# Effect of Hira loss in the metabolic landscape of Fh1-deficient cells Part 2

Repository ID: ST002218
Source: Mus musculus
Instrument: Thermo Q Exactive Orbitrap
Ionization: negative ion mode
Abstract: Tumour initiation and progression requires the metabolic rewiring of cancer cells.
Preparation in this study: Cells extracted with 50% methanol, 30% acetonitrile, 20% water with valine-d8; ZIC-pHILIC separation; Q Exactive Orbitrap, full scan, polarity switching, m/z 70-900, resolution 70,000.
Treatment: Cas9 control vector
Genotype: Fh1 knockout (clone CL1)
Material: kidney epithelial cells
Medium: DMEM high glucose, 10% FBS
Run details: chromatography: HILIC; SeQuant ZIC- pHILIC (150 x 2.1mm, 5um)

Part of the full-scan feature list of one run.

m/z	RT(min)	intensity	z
166.054	0.25	5.1e6	-
101.061	0.36	8.8e6	-
91.022	0.50	3.0e6	-
166.054	0.52	5.3e6	-
171.139	0.59	2.0e6	-
91.022	0.61	3.3e6	-
129.092	0.67	1.4e6	-
101.061	0.76	8.5e6	-
166.054	0.89	5.6e6	-
87.045	0.89	1.7e6	-
129.092	0.97	1.4e6	-
166.054	1.01	5.7e6	-
91.022	1.05	3.3e6	-
885.551	1.16	3.4e6	1
788.548	1.16	2.0e6	1
786.531	1.16	1.3e6	1
747.519	1.18	2.6e6	-
760.515	1.18	2.1e6	1
883.536	1.18	1.9e6	1
535.284	1.18	1.8e6	1
857.520	1.18	1.3e6	1
473.283	1.20	2.0e7	1
748.528	1.20	2.1e6	1
746.515	1.20	1.7e6	-
766.539	1.20	1.3e6	1
655.423	1.22	7.1e6	1
722.514	1.22	1.7e6	1
846.588	1.24	4.6e6	1
844.573	1.24	1.7e6	1
816.541	1.24	1.2e6	1
764.515	1.24	1.2e6	1
818.557	1.26	7.7e6	1
792.541	1.26	6.9e6	1
820.572	1.26	6.5e6	1
790.525	1.26	3.0e6	1
325.185	1.28	1.8e6	1
283.264	1.31	1.6e7	1
265.148	1.31	4.1e6	1
311.169	1.31	2.5e6	1
281.249	1.31	2.2e6	1
763.562	1.31	1.5e6	-
328.232	1.31	1.4e6	-
255.233	1.33	1.9e7	1
251.096	1.33	1.4e6	-
293.176	1.35	2.1e7	1
277.181	1.35	1.6e7	1
227.202	1.35	3.2e6	1
388.156	1.37	8.4e6	1
244.138	1.37	3.5e6	1
309.171	1.37	2.6e6	1
395.244	1.39	1.0e8	1
393.229	1.39	2.9e6	1
500.279	1.41	1.9e6	1
458.240	1.41	1.8e6	1
253.145	1.41	1.2e6	1
101.061	1.43	8.5e6	-
431.221	1.43	2.5e6	1
171.139	1.43	2.1e6	-
93.035	1.43	2.0e6	-
582.342	1.43	1.5e6	1
339.182	1.47	6.2e6	1
205.160	1.47	3.0e6	1
165.041	1.47	2.6e6	-
556.326	1.47	1.6e6	1
143.108	1.49	4.0e6	-
221.118	1.49	2.5e6	1
237.125	1.51	6.1e6	1
188.075	1.51	2.1e6	1
129.092	1.51	1.7e6	-
171.103	1.51	1.2e6	-
129.056	1.54	9.9e6	1
202.109	1.54	8.1e6	1
190.054	1.54	4.3e6	1
174.059	1.54	4.0e6	1
579.334	1.54	3.8e6	1
236.093	1.54	3.3e6	1
220.065	1.54	3.2e6	-
160.044	1.54	2.8e6	-
188.093	1.54	2.0e6	-
183.082	1.56	2.6e8	1
182.076	1.56	1.1e7	-
139.093	1.56	7.1e6	1
367.172	1.56	3.5e6	1
218.103	1.60	5.4e7	1
402.193	1.60	6.4e6	1
437.214	1.60	6.4e6	1
281.099	1.60	2.0e6	1
169.098	1.66	1.3e6	1
166.054	1.68	6.3e6	-
353.049	1.70	1.5e6	1
121.030	1.70	1.4e6	-
190.072	1.77	2.0e6	1
91.022	1.79	3.7e6	1
93.035	1.79	2.2e6	-
217.083	1.85	1.4e6	1
129.092	1.87	1.4e6	-
87.045	1.93	1.6e6	-
121.030	2.00	1.4e6	-
91.022	2.06	3.9e6	-
87.045	2.06	1.8e6	-
128.035	2.10	1.1e7	-
129.092	2.10	1.6e6	-
75.009	2.29	9.1e7	1
89.024	2.29	2.8e6	-
121.030	2.31	1.3e6	-
93.035	2.35	2.4e6	-
101.061	2.37	9.6e6	1
171.139	2.39	2.2e6	-
129.092	2.39	1.6e6	-
143.108	2.44	3.4e6	-
93.035	2.44	2.3e6	-
166.054	2.52	8.1e6	-
101.061	2.54	9.3e6	-
129.056	2.58	2.5e6	1
818.557	2.58	1.3e6	1
792.541	2.58	1.3e6	1
166.054	2.60	8.8e6	1
820.572	2.60	1.5e6	1
500.279	2.67	2.3e6	-
436.284	2.67	1.9e6	-
478.294	2.67	1.4e6	-
582.342	2.67	1.3e6	1
237.125	2.69	2.3e7	1
599.321	2.69	3.9e6	1
597.306	2.69	2.1e6	1
438.300	2.69	1.7e6	1
556.326	2.69	1.6e6	-
621.306	2.69	1.3e6	-
183.082	2.71	8.2e8	1
353.049	2.71	3.9e7	1
182.076	2.71	3.2e7	-
139.093	2.71	2.0e7	1
367.172	2.71	1.2e7	1
101.061	2.71	1.1e7	1
134.047	2.71	1.1e7	1
100.023	2.71	1.0e7	-
121.030	2.71	9.2e6	1
144.013	2.71	6.5e6	-
371.060	2.71	4.0e6	1
115.040	2.71	3.6e6	-
87.045	2.71	3.1e6	-
220.065	2.71	3.0e6	-
178.051	2.71	2.9e6	1
190.054	2.71	2.8e6	-
194.049	2.71	2.7e6	-
146.028	2.71	2.5e6	-
208.065	2.71	2.3e6	-
85.030	2.71	2.1e6	-
296.083	2.71	2.1e6	-
188.093	2.71	1.9e6	-
117.056	2.71	1.7e6	-
152.986	2.71	1.6e6	-
121.041	2.71	1.5e6	-
236.093	2.71	1.5e6	-
174.059	2.71	1.4e6	-
176.039	2.71	1.3e6	-
157.051	2.71	1.3e6	-
174.023	2.71	1.3e6	-
75.009	2.73	8.8e6	1
89.025	2.73	8.4e6	-
121.030	2.73	4.2e6	-
133.992	2.73	2.8e6	-
168.067	2.75	5.8e6	1
352.157	2.75	1.5e6	1
87.045	2.79	1.8e6	-
87.009	2.86	3.3e6	-
89.025	2.88	1.5e7	-
87.009	2.94	6.0e6	1
218.103	2.96	5.8e7	1
437.215	2.96	1.6e7	1
143.108	2.96	3.1e6	-
179.035	2.96	1.8e6	1
281.099	2.96	1.4e6	1
87.045	2.98	1.8e6	1
132.013	2.98	1.6e6	1
91.022	3.05	3.6e6	-
347.146	3.05	1.4e6	1
89.025	3.09	2.9e7	-
89.024	3.13	2.3e7	-
166.054	3.15	5.5e6	-
101.061	3.21	9.3e6	-
190.072	3.21	3.6e6	1
166.018	3.23	2.2e6	1
134.047	3.28	1.2e6	1
89.025	3.32	5.5e7	1
129.092	3.34	1.6e6	-
87.045	3.36	1.8e6	-
181.051	3.40	1.9e6	1
160.062	3.40	1.4e6	1
121.030	3.40	1.3e6	-
89.024	3.44	1.7e8	-
101.061	3.44	9.3e6	-
166.054	3.44	6.1e6	-
112.052	3.44	1.8e6	1
89.025	3.51	2.2e8	1
121.030	3.51	1.4e6	-
187.042	3.53	1.0e7	1
186.046	3.53	2.5e6	1
129.092	3.53	1.5e6	-
221.012	3.53	1.3e6	-
